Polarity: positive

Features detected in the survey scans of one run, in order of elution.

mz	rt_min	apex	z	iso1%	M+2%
102.031	11.81	5.1e0	-	-	-
242.896	11.81	5.1e0	-	-	-
139.021	11.81	3.0e0	-	-	-
572.431	11.82	1.4e1	-	-	-
223.999	11.82	1.0e1	-	-	-
102.505	11.82	8.0e0	-	-	-
182.985	11.83	2.3e1	-	-	-
112.519	11.83	1.8e1	-	-	-
144.983	11.83	7.1e0	-	-	-
113.963	11.84	3.1e1	-	-	-
522.283	11.84	2.6e1	-	-	-
111.987	11.84	1.0e1	-	-	-
616.429	11.84	6.1e0	-	-	-
116.976	11.84	3.0e0	-	-	-
279.234	11.86	2.3e1	-	-	-
100.014	11.86	1.2e1	-	-	-
597.334	11.86	9.1e0	-	-	-
127.962	11.86	4.1e0	-	-	-
528.416	11.86	2.2e1	-	-	-
158.005	11.86	1.1e1	-	-	-
159.965	11.86	1.0e1	-	-	-
130.008	11.86	7.1e0	-	-	-
113.967	11.88	3.7e1	-	-	-
140.999	11.88	2.0e1	-	-	-
597.312	11.88	8.1e0	-	-	-
271.906	11.88	3.0e0	-	-	-
523.296	11.89	6.1e0	-	-	-
184.986	11.90	2.6e1	-	-	-
115.966	11.90	2.3e1	-	-	-
102.138	11.90	7.1e0	-	-	-
349.311	11.90	5.1e0	-	-	-
577.388	11.90	3.0e0	-	-	-
130.973	11.91	2.2e1	-	-	-
467.360	11.91	1.1e1	-	-	-
142.987	11.91	9.6e0	-	-	-
101.010	11.91	8.1e0	-	-	-
410.354	11.91	3.1e1	-	-	-
313.236	11.91	2.4e1	-	-	-
113.017	11.91	1.5e1	-	-	-
109.968	11.91	2.0e0	-	-	-
